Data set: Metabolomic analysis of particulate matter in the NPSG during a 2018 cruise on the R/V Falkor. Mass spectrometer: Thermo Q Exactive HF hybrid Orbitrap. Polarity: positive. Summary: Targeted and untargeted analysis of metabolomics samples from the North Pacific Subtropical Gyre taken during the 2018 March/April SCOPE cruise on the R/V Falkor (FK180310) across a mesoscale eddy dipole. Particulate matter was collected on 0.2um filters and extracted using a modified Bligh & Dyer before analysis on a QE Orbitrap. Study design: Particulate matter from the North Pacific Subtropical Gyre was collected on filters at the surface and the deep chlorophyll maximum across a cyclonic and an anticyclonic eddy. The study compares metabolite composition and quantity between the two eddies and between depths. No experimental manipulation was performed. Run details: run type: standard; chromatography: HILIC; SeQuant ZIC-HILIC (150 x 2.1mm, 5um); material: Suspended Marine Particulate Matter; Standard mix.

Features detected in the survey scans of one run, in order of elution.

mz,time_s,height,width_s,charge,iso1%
312.017,677,4.6e4,39,-,-
496.917,677,4.5e4,24,-,-
285.030,677,4.4e4,49,-,-
330.966,677,3.9e4,7,-,-
112.087,677,3.9e4,4,-,-
266.123,677,1.2e5,13,-,-
271.974,677,4.2e4,6,-,-
106.038,678,7.1e4,253,-,-
409.076,678,4.3e4,11,-,-
185.117,679,6.0e4,76,-,-
201.001,679,4.2e4,12,-,-
346.082,680,2.6e5,13,-,-
410.971,680,5.7e4,39,-,-
224.014,680,4.8e4,9,-,-
119.036,680,4.4e4,14,-,-
482.939,680,4.1e4,7,-,-
347.074,681,7.5e4,16,-,-
257.138,682,4.5e4,18,-,-
105.111,683,2.6e5,25,-,-
163.098,683,6.0e4,42,-,-
285.974,683,5.3e4,76,-,-
626.909,683,5.3e4,25,-,-
139.098,683,4.7e4,36,-,-
139.087,683,4.0e4,9,-,-
122.072,684,1.9e5,22,-,-
408.074,684,1.6e5,13,-,-
197.995,684,1.2e5,192,-,-
243.016,684,1.1e5,215,-,-
216.063,684,8.7e4,8,-,-
367.048,684,7.7e4,13,-,-
246.156,684,6.2e4,25,-,-
351.018,684,5.4e4,58,-,-
199.993,684,5.2e4,120,-,-
212.128,684,4.9e4,39,-,-
274.274,684,4.6e4,29,-,-
216.005,685,1.8e5,174,-,-
122.689,685,8.5e4,86,-,-
181.086,685,7.9e4,45,-,-
152.082,685,5.3e4,71,-,-
81.070,685,5.1e4,66,-,-
177.127,685,4.9e4,54,-,-
225.043,685,4.7e4,9,-,-
267.159,685,4.4e4,7,-,-
416.051,686,8.9e4,12,-,-
327.001,686,5.6e4,75,-,-
272.010,686,4.8e4,50,-,-
253.067,686,1.1e5,12,-,-
98.995,686,7.5e4,53,-,-
142.048,686,6.9e4,195,-,-
215.164,686,6.7e4,181,-,-
280.002,686,5.4e4,37,-,-
211.097,686,5.2e4,10,-,-
227.303,686,4.9e4,9,-,-
144.066,686,4.8e4,9,-,-
649.883,686,4.5e4,17,-,-
123.112,686,4.2e4,4,-,-
76.076,687,1.3e5,36,-,-
135.081,687,4.9e4,32,-,-
93.041,688,4.2e4,8,-,-
278.212,688,4.2e4,5,-,-
126.078,688,3.9e4,18,-,-
175.071,690,2.1e5,10,-,-
171.076,690,1.3e5,16,-,-
127.076,690,9.9e4,49,-,-
206.078,690,7.3e4,18,-,-
217.006,690,7.1e4,38,-,-
74.033,690,5.9e4,53,-,-
186.113,690,5.0e4,31,-,-
60.058,690,4.8e4,14,-,-
289.000,690,4.3e4,19,-,-
195.974,690,4.0e4,8,-,-
239.099,691,2.0e5,11,-,-
140.082,691,1.3e5,33,-,-
329.964,691,1.1e5,242,-,-
353.981,691,9.1e4,57,-,-
166.086,691,6.7e4,38,-,-
202.090,691,6.6e4,21,-,-
647.883,691,5.4e4,16,-,-
232.155,691,5.0e4,46,-,-
225.038,691,4.5e4,14,-,-
152.047,691,4.3e4,11,-,-
113.071,692,2.5e5,13,-,-
83.018,692,1.2e5,115,-,-
70.066,692,1.1e5,25,-,-
98.978,692,8.5e4,83,-,-
202.071,692,6.1e4,13,-,-
96.045,692,5.2e4,36,-,-
417.055,692,5.0e4,17,-,-
350.053,692,4.8e4,9,-,-
143.003,693,7.0e4,61,-,-
95.049,693,5.5e4,49,-,-
229.016,693,5.5e4,57,-,-
458.218,693,5.4e4,13,-,-
294.060,693,5.2e4,8,-,-
161.013,693,4.3e4,23,-,-
233.038,694,4.7e4,9,-,-
108.056,694,4.3e4,7,-,-
603.895,694,4.1e4,13,-,-
230.139,694,4.0e4,10,-,-
292.063,695,1.7e5,12,-,-
